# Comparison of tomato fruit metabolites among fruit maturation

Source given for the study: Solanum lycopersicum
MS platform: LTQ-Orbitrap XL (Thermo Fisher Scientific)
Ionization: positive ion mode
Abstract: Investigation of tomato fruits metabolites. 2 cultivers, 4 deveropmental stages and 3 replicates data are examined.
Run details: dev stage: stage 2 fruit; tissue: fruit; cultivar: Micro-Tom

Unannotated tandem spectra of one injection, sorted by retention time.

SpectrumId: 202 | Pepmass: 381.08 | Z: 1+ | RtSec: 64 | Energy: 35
| m/z (Th) | RA (%) |
| ----- | ----- |
| 380.70 | 100.0 |
//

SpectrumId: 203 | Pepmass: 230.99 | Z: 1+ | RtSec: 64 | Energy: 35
| m/z (Th) | RA (%) |
| ----- | ----- |
| 230.51 | 100.0 |
//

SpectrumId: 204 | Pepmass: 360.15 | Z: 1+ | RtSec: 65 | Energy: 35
| m/z (Th) | RA (%) |
| ----- | ----- |
| 342.43 | 100.0 |
| 324.50 | 32.6 |
| 323.84 | 5.4 |
| 306.45 | 4.1 |
| 197.62 | 3.1 |
| 341.11 | 2.7 |
| 179.65 | 2.2 |
//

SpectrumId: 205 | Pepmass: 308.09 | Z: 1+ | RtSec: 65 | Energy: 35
| m/z (Th) | RA (%) |
| ----- | ----- |
| 289.73 | 100.0 |
| 290.73 | 6.4 |
| 291.71 | 5.1 |
//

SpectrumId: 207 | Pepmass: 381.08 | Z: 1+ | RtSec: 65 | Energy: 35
| m/z (Th) | RA (%) |
| ----- | ----- |
| 362.66 | 100.0 |
| 187.88 | 45.9 |
//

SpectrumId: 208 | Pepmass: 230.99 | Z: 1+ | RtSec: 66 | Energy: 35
| m/z (Th) | RA (%) |
| ----- | ----- |
| 230.53 | 100.0 |
//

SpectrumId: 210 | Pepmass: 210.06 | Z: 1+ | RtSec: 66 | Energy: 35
| m/z (Th) | RA (%) |
| ----- | ----- |
| 174.79 | 100.0 |
//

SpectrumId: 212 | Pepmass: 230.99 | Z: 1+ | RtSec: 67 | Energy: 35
| m/z (Th) | RA (%) |
| ----- | ----- |
| 228.91 | 100.0 |
//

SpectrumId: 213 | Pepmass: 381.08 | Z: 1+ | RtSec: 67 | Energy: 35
| m/z (Th) | RA (%) |
| ----- | ----- |
| 320.80 | 100.0 |
//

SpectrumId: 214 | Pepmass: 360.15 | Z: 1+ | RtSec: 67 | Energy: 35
| m/z (Th) | RA (%) |
| ----- | ----- |
| 342.39 | 100.0 |
| 324.44 | 35.0 |
| 306.65 | 3.0 |
| 179.67 | 2.5 |
| 197.73 | 2.4 |
| 288.67 | 2.1 |
//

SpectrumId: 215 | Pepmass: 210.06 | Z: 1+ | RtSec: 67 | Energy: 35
| m/z (Th) | RA (%) |
| ----- | ----- |
| 174.87 | 100.0 |
//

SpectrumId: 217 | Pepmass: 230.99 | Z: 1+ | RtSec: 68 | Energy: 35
| m/z (Th) | RA (%) |
| ----- | ----- |
| 230.51 | 100.0 |
//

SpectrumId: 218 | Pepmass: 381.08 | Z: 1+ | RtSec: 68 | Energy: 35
| m/z (Th) | RA (%) |
| ----- | ----- |
| 380.67 | 100.0 |
//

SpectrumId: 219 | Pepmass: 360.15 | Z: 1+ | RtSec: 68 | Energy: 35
| m/z (Th) | RA (%) |
| ----- | ----- |
| 342.39 | 100.0 |
| 324.41 | 34.9 |
| 197.72 | 2.7 |
| 306.19 | 2.4 |
//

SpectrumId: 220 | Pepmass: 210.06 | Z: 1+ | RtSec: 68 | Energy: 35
| m/z (Th) | RA (%) |
| ----- | ----- |
| 209.50 | 100.0 |
//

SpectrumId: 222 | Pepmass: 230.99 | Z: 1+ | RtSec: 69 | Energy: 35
| m/z (Th) | RA (%) |
| ----- | ----- |
| 230.50 | 100.0 |
//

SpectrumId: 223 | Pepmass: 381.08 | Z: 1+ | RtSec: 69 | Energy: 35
| m/z (Th) | RA (%) |
| ----- | ----- |
| 362.66 | 100.0 |
| 336.70 | 30.1 |
| 313.83 | 24.9 |
| 282.98 | 22.2 |
| 350.68 | 14.6 |
//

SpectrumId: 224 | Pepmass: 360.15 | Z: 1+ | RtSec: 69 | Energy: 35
| m/z (Th) | RA (%) |
| ----- | ----- |
| 342.51 | 100.0 |
| 324.61 | 33.1 |
| 341.79 | 19.9 |
| 323.91 | 4.9 |
| 306.62 | 4.0 |
| 179.63 | 3.6 |
| 197.64 | 3.0 |
| 288.63 | 2.5 |
//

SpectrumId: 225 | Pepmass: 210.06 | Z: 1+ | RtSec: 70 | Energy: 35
| m/z (Th) | RA (%) |
| ----- | ----- |
| 188.88 | 100.0 |
//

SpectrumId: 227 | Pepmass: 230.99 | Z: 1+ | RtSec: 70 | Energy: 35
| m/z (Th) | RA (%) |
| ----- | ----- |
| 212.81 | 100.0 |
//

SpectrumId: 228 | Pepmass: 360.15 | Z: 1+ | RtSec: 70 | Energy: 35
| m/z (Th) | RA (%) |
| ----- | ----- |
| 342.55 | 100.0 |
| 324.49 | 35.7 |
| 341.74 | 14.8 |
| 306.58 | 4.0 |
| 197.64 | 3.7 |
| 323.84 | 3.4 |
| 288.57 | 3.0 |
| 179.66 | 2.5 |
//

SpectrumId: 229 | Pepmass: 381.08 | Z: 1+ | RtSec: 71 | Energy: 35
| m/z (Th) | RA (%) |
| ----- | ----- |
| 380.66 | 100.0 |
//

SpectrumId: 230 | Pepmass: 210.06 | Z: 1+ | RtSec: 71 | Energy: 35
| m/z (Th) | RA (%) |
| ----- | ----- |
| 174.91 | 100.0 |
//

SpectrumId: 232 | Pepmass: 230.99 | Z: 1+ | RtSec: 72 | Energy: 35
| m/z (Th) | RA (%) |
| ----- | ----- |
| 202.88 | 100.0 |
//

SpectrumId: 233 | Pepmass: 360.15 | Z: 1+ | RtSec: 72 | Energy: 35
| m/z (Th) | RA (%) |
| ----- | ----- |
| 342.44 | 100.0 |
| 324.48 | 32.4 |
| 341.78 | 16.1 |
| 323.76 | 4.9 |
| 306.49 | 4.2 |
| 288.51 | 3.5 |
| 197.66 | 2.8 |
| 179.56 | 2.5 |
//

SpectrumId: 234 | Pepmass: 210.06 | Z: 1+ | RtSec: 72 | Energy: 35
| m/z (Th) | RA (%) |
| ----- | ----- |
| 191.79 | 100.0 |
//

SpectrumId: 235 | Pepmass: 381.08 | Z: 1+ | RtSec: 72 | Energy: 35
| m/z (Th) | RA (%) |
| ----- | ----- |
| 320.70 | 100.0 |
| 336.67 | 55.5 |
| 242.94 | 42.9 |
| 214.78 | 24.9 |
| 264.91 | 15.0 |
| 361.75 | 11.6 |
| 259.94 | 9.5 |
| 344.11 | 8.4 |
| 334.70 | 7.0 |
| 322.81 | 6.6 |
//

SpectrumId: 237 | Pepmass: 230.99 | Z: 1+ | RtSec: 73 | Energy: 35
| m/z (Th) | RA (%) |
| ----- | ----- |
| 172.97 | 100.0 |
| 213.02 | 81.5 |
//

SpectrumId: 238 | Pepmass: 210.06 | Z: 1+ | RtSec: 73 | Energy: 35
| m/z (Th) | RA (%) |
| ----- | ----- |
| 209.52 | 100.0 |
//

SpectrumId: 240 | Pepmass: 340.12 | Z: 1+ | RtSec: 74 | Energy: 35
| m/z (Th) | RA (%) |
| ----- | ----- |
| 321.68 | 100.0 |
| 304.40 | 27.1 |
//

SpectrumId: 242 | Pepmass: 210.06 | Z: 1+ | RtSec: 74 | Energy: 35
| m/z (Th) | RA (%) |
| ----- | ----- |
| 177.79 | 100.0 |
//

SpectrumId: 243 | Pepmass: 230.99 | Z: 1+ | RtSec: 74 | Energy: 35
| m/z (Th) | RA (%) |
| ----- | ----- |
| 154.83 | 100.0 |
//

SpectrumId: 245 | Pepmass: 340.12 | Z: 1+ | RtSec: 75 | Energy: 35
| m/z (Th) | RA (%) |
| ----- | ----- |
| 321.69 | 100.0 |
| 174.54 | 28.0 |
| 286.70 | 4.2 |
//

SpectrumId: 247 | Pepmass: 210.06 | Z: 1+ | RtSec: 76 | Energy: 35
| m/z (Th) | RA (%) |
| ----- | ----- |
| 209.67 | 100.0 |
| 192.02 | 0.1 |
//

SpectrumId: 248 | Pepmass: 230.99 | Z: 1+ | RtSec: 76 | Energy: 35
| m/z (Th) | RA (%) |
| ----- | ----- |
| 212.85 | 100.0 |
//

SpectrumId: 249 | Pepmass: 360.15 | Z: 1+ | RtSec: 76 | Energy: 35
| m/z (Th) | RA (%) |
| ----- | ----- |
| 342.37 | 100.0 |
| 324.49 | 31.9 |
| 323.78 | 4.0 |
| 306.59 | 3.2 |
| 288.60 | 2.3 |
| 179.61 | 2.3 |
| 197.75 | 2.2 |
//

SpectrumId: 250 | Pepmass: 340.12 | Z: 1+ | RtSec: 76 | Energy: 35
| m/z (Th) | RA (%) |
| ----- | ----- |
| 321.68 | 100.0 |
| 304.24 | 27.1 |
| 286.72 | 3.5 |
//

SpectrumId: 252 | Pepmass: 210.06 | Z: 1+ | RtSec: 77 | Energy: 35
| m/z (Th) | RA (%) |
| ----- | ----- |
| 209.56 | 100.0 |
//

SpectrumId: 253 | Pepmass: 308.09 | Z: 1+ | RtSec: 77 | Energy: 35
| m/z (Th) | RA (%) |
| ----- | ----- |
| 289.87 | 100.0 |
| 290.94 | 96.4 |
//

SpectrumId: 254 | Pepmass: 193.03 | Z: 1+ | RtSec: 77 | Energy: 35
| m/z (Th) | RA (%) |
| ----- | ----- |
| 174.63 | 100.0 |
//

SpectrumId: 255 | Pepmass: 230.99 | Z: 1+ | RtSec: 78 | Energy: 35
| m/z (Th) | RA (%) |
| ----- | ----- |
| 212.76 | 100.0 |
//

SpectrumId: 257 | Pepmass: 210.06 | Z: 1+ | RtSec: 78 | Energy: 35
| m/z (Th) | RA (%) |
| ----- | ----- |
| 208.11 | 100.0 |
//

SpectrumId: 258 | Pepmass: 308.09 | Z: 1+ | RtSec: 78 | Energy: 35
| m/z (Th) | RA (%) |
| ----- | ----- |
| 289.77 | 100.0 |
| 290.91 | 70.4 |
| 271.84 | 7.2 |
//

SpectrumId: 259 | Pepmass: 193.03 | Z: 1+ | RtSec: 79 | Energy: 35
| m/z (Th) | RA (%) |
| ----- | ----- |
| 174.55 | 100.0 |
//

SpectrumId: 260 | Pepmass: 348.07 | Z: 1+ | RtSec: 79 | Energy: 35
| m/z (Th) | RA (%) |
| ----- | ----- |
| 330.35 | 100.0 |
| 329.30 | 37.0 |
| 254.99 | 28.7 |
//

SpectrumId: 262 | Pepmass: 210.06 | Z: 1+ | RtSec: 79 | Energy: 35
| m/z (Th) | RA (%) |
| ----- | ----- |
| 209.53 | 100.0 |
//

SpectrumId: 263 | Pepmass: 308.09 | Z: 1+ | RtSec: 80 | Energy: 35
| m/z (Th) | RA (%) |
| ----- | ----- |
| 289.87 | 100.0 |
//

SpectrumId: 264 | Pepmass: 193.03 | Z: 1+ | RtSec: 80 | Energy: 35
| m/z (Th) | RA (%) |
| ----- | ----- |
| 174.67 | 100.0 |
//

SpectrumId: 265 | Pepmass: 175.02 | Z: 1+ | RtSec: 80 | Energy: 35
| m/z (Th) | RA (%) |
| ----- | ----- |
| 146.58 | 100.0 |
//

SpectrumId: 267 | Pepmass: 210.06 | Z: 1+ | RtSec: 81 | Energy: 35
| m/z (Th) | RA (%) |
| ----- | ----- |
| 209.55 | 100.0 |
//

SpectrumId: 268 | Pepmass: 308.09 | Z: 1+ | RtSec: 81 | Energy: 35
| m/z (Th) | RA (%) |
| ----- | ----- |
| 290.87 | 100.0 |
| 232.83 | 30.9 |
| 298.85 | 13.2 |
//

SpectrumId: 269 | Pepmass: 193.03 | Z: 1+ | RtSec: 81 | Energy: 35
| m/z (Th) | RA (%) |
| ----- | ----- |
| 174.60 | 100.0 |
//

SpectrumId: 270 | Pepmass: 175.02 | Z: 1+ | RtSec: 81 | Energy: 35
| m/z (Th) | RA (%) |
| ----- | ----- |
| 174.63 | 100.0 |
| 146.66 | 2.0 |
//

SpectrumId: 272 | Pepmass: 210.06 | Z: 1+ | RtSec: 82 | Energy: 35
| m/z (Th) | RA (%) |
| ----- | ----- |
| 209.48 | 100.0 |
//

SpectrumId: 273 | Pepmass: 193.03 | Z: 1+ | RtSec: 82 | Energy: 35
| m/z (Th) | RA (%) |
| ----- | ----- |
| 174.56 | 100.0 |
//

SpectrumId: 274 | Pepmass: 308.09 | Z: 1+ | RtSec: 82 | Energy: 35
| m/z (Th) | RA (%) |
| ----- | ----- |
| 289.70 | 100.0 |
| 272.27 | 37.5 |
| 170.02 | 23.8 |
| 292.11 | 15.1 |
//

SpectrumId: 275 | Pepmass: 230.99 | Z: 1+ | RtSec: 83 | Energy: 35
| m/z (Th) | RA (%) |
| ----- | ----- |
| 213.78 | 100.0 |
//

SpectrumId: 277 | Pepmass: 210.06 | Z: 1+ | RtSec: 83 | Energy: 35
| m/z (Th) | RA (%) |
| ----- | ----- |
| 209.57 | 100.0 |
//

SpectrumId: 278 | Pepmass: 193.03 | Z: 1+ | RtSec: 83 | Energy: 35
| m/z (Th) | RA (%) |
| ----- | ----- |
| 174.61 | 100.0 |
//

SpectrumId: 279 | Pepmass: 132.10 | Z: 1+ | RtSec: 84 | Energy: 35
| m/z (Th) | RA (%) |
| ----- | ----- |
| 131.67 | 100.0 |
//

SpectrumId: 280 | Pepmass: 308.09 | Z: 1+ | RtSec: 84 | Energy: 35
| m/z (Th) | RA (%) |
| ----- | ----- |
| 289.81 | 100.0 |
| 272.80 | 16.8 |
| 205.84 | 14.2 |
| 290.78 | 11.7 |
| 212.24 | 11.1 |
//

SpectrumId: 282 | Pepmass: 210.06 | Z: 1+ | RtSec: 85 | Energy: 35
| m/z (Th) | RA (%) |
| ----- | ----- |
| 209.70 | 100.0 |
//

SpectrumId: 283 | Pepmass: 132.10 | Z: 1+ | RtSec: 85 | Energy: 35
| m/z (Th) | RA (%) |
| ----- | ----- |
| 131.62 | 100.0 |
//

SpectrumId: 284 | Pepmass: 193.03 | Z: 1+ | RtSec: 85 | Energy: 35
| m/z (Th) | RA (%) |
| ----- | ----- |
| 174.59 | 100.0 |
//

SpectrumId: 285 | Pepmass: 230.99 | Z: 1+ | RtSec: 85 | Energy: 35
| m/z (Th) | RA (%) |
| ----- | ----- |
| 222.81 | 100.0 |
| 221.84 | 78.2 |
| 211.78 | 72.4 |
| 170.79 | 29.3 |
//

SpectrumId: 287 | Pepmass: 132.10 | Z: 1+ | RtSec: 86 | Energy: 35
| m/z (Th) | RA (%) |
| ----- | ----- |
| 131.55 | 100.0 |
//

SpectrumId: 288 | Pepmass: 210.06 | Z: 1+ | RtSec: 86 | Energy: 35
| m/z (Th) | RA (%) |
| ----- | ----- |
| 209.52 | 100.0 |
//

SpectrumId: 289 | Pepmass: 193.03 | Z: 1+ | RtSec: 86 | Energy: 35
| m/z (Th) | RA (%) |
| ----- | ----- |
| 174.64 | 100.0 |
//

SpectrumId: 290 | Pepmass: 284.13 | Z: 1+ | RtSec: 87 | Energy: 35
| m/z (Th) | RA (%) |
| ----- | ----- |
| 266.51 | 100.0 |
| 104.53 | 39.1 |
| 284.52 | 24.9 |
//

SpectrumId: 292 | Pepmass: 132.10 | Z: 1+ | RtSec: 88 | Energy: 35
| m/z (Th) | RA (%) |
| ----- | ----- |
| 131.62 | 100.0 |
//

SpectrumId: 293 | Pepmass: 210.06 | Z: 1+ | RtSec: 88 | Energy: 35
| m/z (Th) | RA (%) |
| ----- | ----- |
| 209.57 | 100.0 |
//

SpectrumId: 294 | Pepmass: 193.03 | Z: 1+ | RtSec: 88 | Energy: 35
| m/z (Th) | RA (%) |
| ----- | ----- |
| 174.54 | 100.0 |
//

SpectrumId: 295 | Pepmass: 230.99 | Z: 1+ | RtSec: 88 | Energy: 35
| m/z (Th) | RA (%) |
| ----- | ----- |
| 230.52 | 100.0 |
//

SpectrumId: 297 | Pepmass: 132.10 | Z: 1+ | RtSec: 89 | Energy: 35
| m/z (Th) | RA (%) |
| ----- | ----- |
| 131.61 | 100.0 |
//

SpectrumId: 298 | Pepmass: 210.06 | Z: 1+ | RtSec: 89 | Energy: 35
| m/z (Th) | RA (%) |
| ----- | ----- |
| 103.96 | 100.0 |
//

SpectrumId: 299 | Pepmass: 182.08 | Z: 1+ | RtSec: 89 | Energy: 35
| m/z (Th) | RA (%) |
| ----- | ----- |
| 181.59 | 100.0 |
//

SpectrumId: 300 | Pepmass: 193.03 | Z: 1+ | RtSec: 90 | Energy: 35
| m/z (Th) | RA (%) |
| ----- | ----- |
| 174.63 | 100.0 |
//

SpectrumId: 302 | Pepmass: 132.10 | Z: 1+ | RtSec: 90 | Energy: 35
| m/z (Th) | RA (%) |
| ----- | ----- |
| 131.60 | 100.0 |
//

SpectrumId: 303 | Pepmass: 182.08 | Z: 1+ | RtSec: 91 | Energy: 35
| m/z (Th) | RA (%) |
| ----- | ----- |
| 181.58 | 100.0 |
//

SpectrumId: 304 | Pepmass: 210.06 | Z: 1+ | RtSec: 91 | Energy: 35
| m/z (Th) | RA (%) |
| ----- | ----- |
| 209.52 | 100.0 |
//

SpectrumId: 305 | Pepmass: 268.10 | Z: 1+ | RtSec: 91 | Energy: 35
| m/z (Th) | RA (%) |
| ----- | ----- |
| 249.72 | 100.0 |
| 265.97 | 48.8 |
//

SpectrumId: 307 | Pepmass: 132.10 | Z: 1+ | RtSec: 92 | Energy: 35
| m/z (Th) | RA (%) |
| ----- | ----- |
| 131.67 | 100.0 |
//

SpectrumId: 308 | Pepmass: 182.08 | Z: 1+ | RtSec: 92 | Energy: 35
| m/z (Th) | RA (%) |
| ----- | ----- |
| 181.74 | 100.0 |
//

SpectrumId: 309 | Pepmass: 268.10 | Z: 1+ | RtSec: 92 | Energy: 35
| m/z (Th) | RA (%) |
| ----- | ----- |
| 267.70 | 100.0 |
//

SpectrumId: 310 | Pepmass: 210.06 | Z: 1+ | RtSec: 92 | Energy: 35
| m/z (Th) | RA (%) |
| ----- | ----- |
| 209.57 | 100.0 |
//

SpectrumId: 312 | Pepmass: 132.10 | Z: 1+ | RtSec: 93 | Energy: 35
| m/z (Th) | RA (%) |
| ----- | ----- |
| 131.63 | 100.0 |
//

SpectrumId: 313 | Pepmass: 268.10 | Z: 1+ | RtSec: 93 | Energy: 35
| m/z (Th) | RA (%) |
| ----- | ----- |
| 267.66 | 100.0 |
//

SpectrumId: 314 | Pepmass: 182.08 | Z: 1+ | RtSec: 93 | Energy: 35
| m/z (Th) | RA (%) |
| ----- | ----- |
| 181.55 | 100.0 |
//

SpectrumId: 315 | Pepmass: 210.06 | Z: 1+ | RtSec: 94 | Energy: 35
| m/z (Th) | RA (%) |
| ----- | ----- |
| 209.55 | 100.0 |
//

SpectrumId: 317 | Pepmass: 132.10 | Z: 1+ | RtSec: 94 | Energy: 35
| m/z (Th) | RA (%) |
| ----- | ----- |
| 131.60 | 100.0 |
//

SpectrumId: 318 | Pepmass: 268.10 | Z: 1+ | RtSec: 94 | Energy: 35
| m/z (Th) | RA (%) |
| ----- | ----- |
| 267.71 | 100.0 |
//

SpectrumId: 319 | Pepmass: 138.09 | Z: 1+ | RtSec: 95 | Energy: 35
| m/z (Th) | RA (%) |
| ----- | ----- |
| 137.61 | 100.0 |
//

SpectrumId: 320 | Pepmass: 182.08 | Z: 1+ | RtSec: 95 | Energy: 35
| m/z (Th) | RA (%) |
| ----- | ----- |
| 179.91 | 100.0 |
//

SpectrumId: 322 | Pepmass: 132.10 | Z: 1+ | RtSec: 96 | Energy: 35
| m/z (Th) | RA (%) |
| ----- | ----- |
| 131.60 | 100.0 |
//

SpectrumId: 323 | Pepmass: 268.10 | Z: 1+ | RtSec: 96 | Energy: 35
| m/z (Th) | RA (%) |
| ----- | ----- |
| 267.67 | 100.0 |
//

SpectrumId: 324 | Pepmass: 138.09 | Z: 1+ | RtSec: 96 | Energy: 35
| m/z (Th) | RA (%) |
| ----- | ----- |
| 137.62 | 100.0 |
//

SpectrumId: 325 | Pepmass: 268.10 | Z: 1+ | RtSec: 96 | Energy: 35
| m/z (Th) | RA (%) |
| ----- | ----- |
| 250.97 | 100.0 |
| 152.99 | 97.7 |
| 241.48 | 49.6 |
| 250.32 | 49.4 |
| 192.43 | 44.2 |
//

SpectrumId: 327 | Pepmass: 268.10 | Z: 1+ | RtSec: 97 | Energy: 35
| m/z (Th) | RA (%) |
| ----- | ----- |
| 135.86 | 100.0 |
//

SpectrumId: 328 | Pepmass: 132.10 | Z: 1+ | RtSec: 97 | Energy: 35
| m/z (Th) | RA (%) |
| ----- | ----- |
| 131.56 | 100.0 |
//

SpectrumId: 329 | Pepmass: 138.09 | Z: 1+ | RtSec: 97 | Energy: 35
| m/z (Th) | RA (%) |
| ----- | ----- |
| 137.70 | 100.0 |
//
